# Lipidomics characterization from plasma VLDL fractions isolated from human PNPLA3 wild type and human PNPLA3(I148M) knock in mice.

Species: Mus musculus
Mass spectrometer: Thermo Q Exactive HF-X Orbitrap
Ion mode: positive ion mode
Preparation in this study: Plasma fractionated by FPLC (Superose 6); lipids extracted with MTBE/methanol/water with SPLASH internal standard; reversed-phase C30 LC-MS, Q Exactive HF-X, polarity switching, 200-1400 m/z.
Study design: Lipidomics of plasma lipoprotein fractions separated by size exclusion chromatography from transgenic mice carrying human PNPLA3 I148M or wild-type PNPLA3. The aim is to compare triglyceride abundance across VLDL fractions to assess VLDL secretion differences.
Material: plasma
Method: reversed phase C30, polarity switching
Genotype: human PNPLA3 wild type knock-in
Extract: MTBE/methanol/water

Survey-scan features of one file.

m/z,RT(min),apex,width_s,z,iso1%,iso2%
737.6414,12.38,5.9e6,9,-,-,-
792.5905,12.38,3.9e6,9,1,53,14
703.6281,12.38,2.1e6,13,-,-,-
211.1164,12.38,1.5e6,11,-,-,-
217.1296,12.39,4.7e6,14,1,11,-
805.6231,12.39,2.1e6,8,-,-,-
890.5764,12.39,1.9e6,8,1,55,27
322.2950,12.39,1.3e6,16,-,-,-
267.1063,12.41,9.3e6,10,1,11,-
239.1114,12.41,8.5e6,10,1,8,-
253.0907,12.41,8.4e6,10,1,9,7
764.5454,12.41,3.9e6,4,1,47,-
225.1710,12.41,3.0e6,13,-,-,-
201.1346,12.41,1.3e6,12,-,-,-
225.0958,12.42,5.3e6,9,-,-,-
203.1139,12.42,2.0e6,19,-,-,-
271.1515,12.42,1.5e6,11,-,-,-
759.5883,12.44,3.7e7,8,1,42,12
570.5475,12.44,2.6e7,8,1,39,10
742.5613,12.44,7.4e6,8,1,43,-
708.6101,12.44,5.1e6,12,1,28,-
732.5545,12.45,4.3e7,10,1,47,11
369.3515,12.45,1.4e7,12,1,26,5
723.6026,12.45,6.4e6,11,1,51,12
729.6621,12.45,2.1e6,14,-,-,-
569.5416,12.45,1.6e6,7,-,-,-
745.6567,12.47,1.4e6,11,1,61,-
729.5912,12.48,6.9e6,9,1,47,13
789.6842,12.49,1.8e6,14,1,50,24
754.5368,12.49,1.7e6,8,1,32,-
764.5228,12.51,4.7e7,7,1,48,13
858.6007,12.51,3.8e6,8,1,53,21
786.5050,12.51,1.4e6,5,-,-,-
804.5519,12.57,1.9e7,14,1,54,-
782.5703,12.60,1.0e9,11,1,49,14
782.1681,12.60,1.3e6,6,1,53,-
801.5444,12.61,1.2e6,10,2,105,-
820.5247,12.61,1.2e6,14,1,60,-
790.5378,12.63,5.0e6,9,1,61,-
793.5603,12.63,2.8e6,10,2,118,-
808.5855,12.70,2.0e8,10,1,51,15
202.1419,12.70,2.1e6,9,2,18,-
830.5674,12.72,6.3e6,7,1,49,-
202.1478,12.72,1.3e6,10,-,-,-
820.5857,12.75,5.4e6,8,1,50,19
781.5556,12.78,9.5e6,19,-,-,-
758.4888,12.78,7.5e6,13,-,-,-
1148.3410,12.79,2.0e6,11,2,112,-
758.9539,12.81,2.1e6,12,1,48,-
758.1669,12.81,1.3e6,8,-,-,-
758.5703,12.82,1.4e9,12,1,47,13
769.5604,12.82,3.3e6,12,2,106,-
758.2015,12.82,1.5e6,11,-,-,-
759.6051,12.84,4.9e6,6,-,-,-
1149.3438,12.84,1.9e6,12,-,-,-
777.5412,12.84,1.7e6,10,2,103,-
758.6331,12.85,1.2e7,9,1,46,11
758.5254,12.85,3.1e6,6,-,-,-
398.7618,12.85,1.5e6,11,2,54,-
758.7430,12.88,1.7e6,12,1,49,-
928.5927,12.88,1.4e6,5,1,64,-
780.5517,12.90,1.9e7,19,-,-,-
705.5900,12.90,1.9e6,11,1,43,-
796.5258,12.91,1.4e6,15,1,50,-
784.5853,12.92,1.9e8,12,1,48,13
740.5232,12.94,8.8e6,8,1,47,13
834.6013,12.94,5.7e6,12,1,51,18
790.5752,12.98,5.6e6,10,1,49,-
522.5976,12.98,4.4e6,7,1,41,9
681.4844,13.00,3.9e6,16,1,24,-
663.4542,13.03,9.7e6,18,1,48,13
680.4806,13.04,8.1e6,17,-,-,-
766.5383,13.04,7.7e6,7,1,53,14
751.5186,13.06,7.1e6,13,1,51,-
837.5905,13.06,1.3e6,9,1,51,-
723.5147,13.07,1.8e6,17,-,-,-
789.6834,13.07,1.5e6,19,-,-,-
707.4919,13.07,1.2e6,9,1,42,-
685.4360,13.09,3.1e6,10,1,48,11
747.5232,13.09,1.4e6,10,1,75,25
820.5857,13.10,1.1e7,9,1,53,16
239.1114,13.10,2.5e6,13,-,-,-
253.0906,13.10,2.1e6,13,1,11,12
723.6019,13.12,7.7e6,8,1,51,12
707.6065,13.12,4.8e6,9,1,48,13
225.1710,13.12,2.7e6,13,1,13,-
703.6289,13.12,2.5e6,9,1,35,10
745.6572,13.12,1.5e6,9,1,49,-
832.5857,13.13,2.4e6,11,-,-,-
716.5230,13.18,5.0e6,7,1,46,12
720.5547,13.19,1.4e6,11,1,42,-
775.5958,13.21,8.5e6,13,1,41,11
796.5854,13.21,7.2e6,10,1,50,14
753.6143,13.22,3.1e8,11,1,45,12
904.5919,13.25,6.9e7,8,1,52,16
752.6084,13.25,2.0e7,10,-,-,-
742.5396,13.25,2.3e6,9,1,44,16
753.5335,13.25,2.3e6,11,1,42,-
627.5351,13.27,2.1e7,8,1,45,9
887.5654,13.27,1.4e7,8,1,53,16
909.5471,13.27,3.6e6,10,1,49,-
975.6281,13.27,2.1e6,11,1,58,17
784.5858,13.31,1.5e8,11,1,49,14
792.5905,13.31,1.2e7,12,1,54,16
809.5890,13.31,1.1e7,14,-,-,-
746.5706,13.31,7.5e6,12,1,48,13
818.6064,13.32,8.1e6,11,1,53,12
748.5289,13.35,1.4e7,8,1,50,12
810.6006,13.40,2.1e7,13,1,50,14
267.1064,13.40,3.0e6,44,-,-,-
774.5443,13.40,2.3e6,9,1,47,14
766.5754,13.41,1.2e7,10,1,48,15
253.0907,13.41,2.5e6,41,-,-,-
773.6886,13.41,1.6e6,21,-,-,-
880.5922,13.44,3.5e6,7,1,47,13
603.5350,13.44,1.3e6,8,1,47,15
745.6575,13.44,1.3e6,15,1,49,14
822.6015,13.48,1.9e6,14,1,55,-
796.5862,13.53,2.2e7,10,1,50,14
807.6383,13.53,1.8e6,9,1,49,13
707.6070,13.54,5.8e6,34,1,47,12
711.5673,13.56,6.4e6,7,1,43,10
687.6358,13.56,1.4e6,40,1,41,-
703.6311,13.63,3.4e6,34,-,-,-
750.5445,13.64,5.2e6,7,1,46,11
327.2505,13.64,1.2e6,34,-,-,-
239.1115,13.66,2.9e6,41,1,10,-
225.0959,13.66,1.4e6,38,-,-,-
684.2039,13.69,2.2e6,7,1,66,48
742.5754,13.70,2.7e6,12,1,51,-
768.5913,13.76,2.2e7,11,1,50,13
723.6023,13.76,1.1e7,35,1,48,12
799.6047,13.76,1.4e6,17,1,37,-
772.5861,13.78,3.1e7,11,1,50,13
794.6067,13.78,2.2e7,12,1,54,12
724.5287,13.78,6.1e6,8,1,46,12
704.6357,13.78,1.4e6,32,-,-,-
271.1515,13.86,1.5e6,37,-,-,-
211.1555,13.86,1.4e6,36,-,-,-
225.1711,13.88,3.6e6,35,1,12,-
906.6078,13.88,2.6e6,7,1,56,14
820.6226,13.88,1.8e6,17,1,49,-
322.2952,13.88,1.5e6,42,1,23,-
209.1762,13.88,1.3e6,47,-,-,-
201.1347,13.88,1.3e6,38,1,11,-
735.6378,13.89,2.4e6,10,1,52,14
713.6563,13.89,1.7e6,14,1,50,29
860.6173,13.94,6.6e6,9,1,51,18
845.5905,13.98,1.2e6,6,2,102,-
834.6018,14.00,3.3e8,10,1,53,16
856.5833,14.00,1.5e7,9,1,49,16
208.6456,14.00,3.3e6,10,2,17,-
208.8964,14.00,1.7e6,10,-,-,-
744.5907,14.01,6.5e6,12,1,48,12
208.6520,14.01,2.3e6,10,2,19,-
771.6095,14.01,1.3e6,10,-,-,-
731.6068,14.04,1.1e7,10,1,47,10
734.5700,14.06,7.0e7,9,1,44,11
756.5519,14.06,2.3e6,9,1,40,-
809.0855,14.06,1.3e6,7,-,-,-
726.5444,14.07,1.4e6,9,1,61,-
760.5862,14.15,6.7e8,11,1,46,13
771.5759,14.15,3.0e6,11,-,-,-
798.5419,14.15,1.3e6,11,1,42,-
760.5049,14.18,3.9e6,12,1,45,-
760.5215,14.18,3.4e6,12,1,33,-
760.6908,14.18,1.6e6,14,-,-,-
782.5677,14.19,2.4e7,14,1,47,-
763.5944,14.19,1.5e7,11,1,17,-
798.6013,14.19,2.8e6,12,1,44,14
772.0773,14.19,2.7e6,11,1,22,-
783.0698,14.19,1.9e6,5,-,-,-
808.5836,14.23,3.1e6,22,-,-,-
786.6015,14.28,5.9e7,14,1,47,14
723.6023,14.28,3.5e6,6,1,49,11
783.6364,14.28,2.8e6,10,1,55,-
267.1063,14.28,2.2e6,8,-,-,-
239.1115,14.28,1.8e6,9,-,-,-
809.5882,14.28,1.6e6,12,-,-,-
707.6066,14.29,1.8e6,6,1,54,-
253.0907,14.29,1.7e6,7,-,-,-
792.5544,14.31,1.1e7,8,1,49,14
837.6203,14.34,7.7e6,20,1,32,7
810.6019,14.38,6.7e8,10,1,52,15
832.5831,14.38,1.9e7,12,-,-,-
202.6460,14.38,7.6e6,10,2,14,-
202.8966,14.38,3.9e6,10,-,-,-
202.6520,14.41,4.1e6,13,2,13,-
821.5907,14.41,3.1e6,10,2,93,-
757.6221,14.41,2.3e6,9,1,45,15
202.9027,14.41,2.1e6,12,-,-,-
810.6737,14.42,2.7e6,12,1,44,-
906.6077,14.42,1.4e6,7,1,47,-
424.7775,14.42,1.3e6,12,2,48,-
833.5864,14.44,1.0e7,12,-,-,-
253.0908,14.49,1.3e6,9,-,-,-
723.6018,14.51,2.5e6,7,1,43,14
809.6531,14.51,2.0e6,10,-,-,-
267.1064,14.51,1.7e6,9,-,-,-
239.1115,14.51,1.5e6,8,-,-,-
707.6069,14.51,1.2e6,7,1,56,-
1005.8579,14.52,1.7e7,5,1,67,25
1071.9400,14.52,6.7e6,6,1,75,26
1027.9138,14.52,2.2e6,5,1,89,42
983.8761,14.54,4.0e7,8,1,69,26
814.6170,14.54,3.4e6,18,1,19,-
1043.9458,14.54,1.5e6,5,1,69,22
550.6289,14.55,5.3e6,8,1,43,11
1000.9028,14.55,3.3e6,8,1,67,25
963.9073,14.57,6.3e6,10,1,72,23
786.6019,14.63,7.3e8,11,1,48,13
797.5911,14.63,2.9e6,10,1,58,-
412.7774,14.63,1.3e6,10,-,-,-
808.5833,14.65,2.1e7,14,1,53,-
786.6873,14.65,4.9e6,11,1,52,-
809.0840,14.65,1.4e6,10,-,-,-
786.6697,14.67,5.1e6,7,1,43,-
798.0936,14.67,3.5e6,10,1,23,-
768.5550,14.71,1.9e7,8,1,46,13
818.6069,14.76,2.8e6,11,1,54,-
1005.8579,14.81,6.6e6,32,1,68,25
848.6172,14.92,3.6e6,11,1,49,16
744.5551,14.93,6.9e6,7,1,47,13
796.6223,14.95,2.6e6,13,1,50,13
824.6157,14.95,2.2e6,14,1,56,17
822.6367,14.95,1.8e6,17,1,49,-
744.5913,15.03,1.4e6,13,-,-,-
758.2227,15.04,2.2e6,7,1,73,54
836.6169,15.05,7.2e6,11,1,52,27
774.6018,15.05,7.2e6,13,1,50,14
812.6173,15.07,8.4e7,12,1,51,14
776.5601,15.11,1.2e7,7,1,48,14
820.6223,15.13,4.9e6,13,1,51,-
801.6208,15.21,1.7e6,15,1,28,-
794.6067,15.24,2.1e6,12,1,51,-
746.6066,15.25,9.6e6,15,1,47,13
720.5910,15.26,3.7e6,13,1,54,17
790.6134,15.26,1.2e6,13,1,49,15
225.1711,15.30,4.1e6,410,-,-,-
824.6172,15.31,8.9e6,11,1,53,16
778.5756,15.42,1.1e7,7,1,49,14
752.5599,15.52,5.9e6,8,1,47,11
800.6176,15.54,1.6e7,11,1,52,15
838.6332,15.55,3.7e6,11,1,51,17
796.6227,15.58,6.0e6,13,1,51,15
785.6542,15.69,1.1e7,10,1,48,12
862.6329,15.76,2.0e6,11,1,54,-
728.5595,15.80,1.5e6,6,1,48,13
762.6015,15.81,1.3e7,11,1,47,13
754.5754,15.81,6.6e6,7,1,45,12
772.6223,15.81,3.3e6,13,1,51,15
759.6383,15.83,5.4e6,11,1,50,12
788.6173,15.89,9.7e7,12,1,50,13
811.6695,15.91,2.9e7,10,1,53,16
833.6513,15.91,1.2e6,10,1,50,14
610.5403,15.96,1.6e6,5,1,40,-
708.6102,15.97,2.4e6,223,-,-,-
605.5844,15.97,2.0e6,6,1,35,-
730.5753,16.05,3.1e6,7,1,50,13
838.6330,16.12,4.6e6,11,1,50,23
785.6542,16.18,9.1e6,10,1,51,14
832.2416,16.18,2.0e6,6,1,79,63
814.6330,16.35,7.2e6,13,1,51,14
799.6700,16.42,6.4e6,10,1,51,14
802.6329,16.63,1.6e6,13,1,51,17
804.5915,16.65,2.9e6,7,1,56,-
773.6542,16.70,2.5e6,11,1,46,-
848.6540,16.73,1.5e6,13,1,60,-
806.6069,16.88,4.6e6,7,1,48,16
799.6699,16.90,2.7e6,12,1,51,16
780.5909,16.97,2.3e6,7,1,50,-
723.6020,16.98,1.1e7,37,1,50,13
707.6069,16.98,4.6e6,224,-,-,-
906.2605,17.00,1.4e6,6,-,-,-
907.2613,17.00,1.4e6,6,1,92,46
813.6854,17.03,1.0e8,10,1,52,15
835.6670,17.03,4.3e6,8,1,50,13
824.6532,17.03,2.2e6,12,1,52,-
745.6573,17.04,1.6e6,9,1,56,17
816.6485,17.09,1.8e6,20,1,50,14
691.6118,17.15,4.1e6,7,1,51,13
686.6568,17.15,3.2e6,7,1,44,9
669.6297,17.15,1.9e6,8,1,54,-
757.6936,17.15,1.4e6,8,1,51,-
649.6611,17.15,1.3e6,8,1,44,-
790.6326,17.16,2.1e6,11,1,49,13
782.6068,17.18,5.2e6,7,1,53,20
810.6853,17.21,2.4e6,6,1,53,16
787.6698,17.25,4.4e7,9,1,50,15
800.6528,17.25,1.7e6,11,1,49,12
809.6529,17.26,1.7e6,9,1,35,-
758.6066,17.35,2.0e6,7,1,49,8
784.6673,17.40,2.1e6,6,1,53,-
815.6951,17.50,1.5e6,12,1,40,-
980.2798,17.63,1.3e6,6,1,97,88
801.6856,17.84,1.1e7,11,1,51,14
989.8630,17.98,3.6e6,6,1,71,23
967.8811,17.98,3.5e6,6,1,68,55
648.6296,18.02,2.1e6,6,1,52,13
1054.2983,18.15,1.3e6,5,1,96,95
622.6140,18.21,1.6e6,5,1,53,12
815.7010,18.38,2.2e7,10,1,52,15
812.6986,18.39,1.3e6,5,1,51,18
989.8631,18.51,5.8e6,7,1,74,26
967.8811,18.51,5.6e6,7,1,69,47
947.9124,18.51,1.3e6,7,1,63,22
209.1762,18.52,1.3e6,410,-,-,-
650.6452,19.13,2.0e6,5,1,45,12
940.7403,19.14,1.3e6,6,1,64,23
369.3516,19.26,1.3e6,9,-,-,-
812.6561,19.30,1.8e6,5,1,53,16
817.6114,19.30,1.2e6,5,1,54,18
966.7555,19.38,3.9e6,5,1,70,24
942.7556,19.60,8.5e6,6,1,69,23
947.7109,19.60,2.0e6,6,1,67,26
992.7713,19.61,4.9e6,6,1,82,26
997.7267,19.61,1.2e6,6,1,64,27
968.7714,19.82,1.4e7,6,1,68,26
918.7558,19.82,4.3e6,13,1,65,20
973.7265,19.83,2.6e6,7,1,72,29
1039.8088,19.83,1.2e6,6,1,72,29
944.7714,20.02,1.9e7,6,1,69,23
949.7264,20.02,3.8e6,6,1,72,28
1015.8085,20.02,1.6e6,6,1,76,31
994.7867,20.12,3.6e6,6,1,78,28
894.7555,20.12,3.3e6,9,1,59,-
868.7398,20.14,1.5e6,8,1,60,-
968.7710,20.17,1.6e6,5,1,70,-
918.7555,20.17,1.3e6,7,1,70,-
211.1554,20.18,1.9e6,432,-,-,-
925.7262,20.21,2.0e6,11,-,-,-
844.7395,20.30,1.8e6,17,1,67,23
970.7865,20.31,1.4e7,6,1,68,25
870.7552,20.31,7.3e6,7,1,66,18
921.7743,20.31,6.0e6,11,-,-,-
975.7417,20.31,2.1e6,6,1,66,24
875.7111,20.31,1.6e6,7,1,53,19
894.7552,20.33,7.1e6,7,1,62,-
899.7106,20.33,1.4e6,7,1,57,-
944.7707,20.36,2.7e6,7,1,62,-
901.7259,20.39,2.1e6,10,1,58,-
951.7422,20.49,4.2e6,6,1,69,25
1017.8245,20.49,2.7e6,5,1,75,27
946.7869,20.50,3.6e7,5,1,68,24
920.7713,20.52,3.4e7,6,1,64,24
870.7555,20.52,1.0e7,6,1,64,20
925.7263,20.52,4.7e6,7,1,62,-
991.8083,20.52,2.6e6,6,1,76,30
875.7113,20.52,1.6e6,9,1,62,-
973.8049,20.53,1.3e6,20,-,-,-
408.3086,20.59,1.2e6,316,-,-,-
343.1727,20.60,1.9e6,251,-,-,-
927.7419,20.66,3.5e6,8,1,70,22
922.7868,20.68,2.4e7,7,1,70,23
993.8243,20.68,2.0e6,7,1,73,26
896.7711,20.71,2.6e7,6,1,64,-
901.7264,20.71,3.9e6,6,1,65,-
967.8082,20.71,2.1e6,6,1,66,-
851.7107,20.78,3.1e6,6,1,60,18
917.7919,20.78,1.6e6,6,1,61,21
846.7555,20.79,1.9e7,7,1,57,17
738.6039,20.79,1.3e6,14,-,-,-
820.7398,20.81,2.3e6,12,1,64,17
898.7867,20.84,5.2e7,6,1,67,21
903.7419,20.84,5.6e6,6,1,59,21
969.8238,20.84,4.0e6,6,1,76,24
482.4055,20.84,1.6e6,638,-,-,-
872.7714,20.88,9.8e7,6,1,62,20
877.7262,20.88,1.1e7,7,1,63,22
943.8081,20.88,8.3e6,6,1,59,22
948.8025,20.92,1.7e7,6,1,65,-
953.7578,20.92,1.5e6,6,1,66,-
972.8010,20.92,1.5e6,6,1,74,-
217.1047,20.95,1.3e6,279,-,-,-
922.7871,20.97,4.1e7,5,1,65,-
927.7421,20.97,4.1e6,5,1,69,-
993.8246,20.97,2.6e6,5,1,69,-
896.7712,21.00,4.7e6,6,1,63,-
974.8171,21.00,1.5e6,16,1,75,-
886.7867,21.01,1.8e6,7,1,72,26
860.7711,21.03,3.2e6,7,1,60,20
929.7576,21.09,2.6e6,7,1,65,18
327.2505,21.09,2.3e6,248,-,-,-
924.8024,21.10,2.1e7,8,1,68,-
271.1515,21.10,2.2e6,416,-,-,-
995.8397,21.10,1.5e6,8,1,59,24
927.8118,21.10,1.3e6,8,-,-,-
903.7419,21.12,3.1e6,5,1,66,-
898.7868,21.13,2.7e7,6,1,66,-
969.8238,21.13,2.2e6,5,1,54,-
950.8166,21.16,3.6e6,17,1,69,29
872.7711,21.17,5.4e6,5,1,69,-
250.9878,21.17,1.2e6,529,-,-,-
900.8365,21.19,1.8e7,4,1,63,18
207.4512,21.19,2.3e6,5,2,17,-
872.8422,21.19,2.1e6,5,1,45,-
882.8264,21.19,2.0e6,5,1,49,-
850.7279,21.19,1.7e6,6,1,66,-
885.8233,21.19,1.6e6,5,1,53,-
986.9090,21.19,1.3e6,6,1,67,-
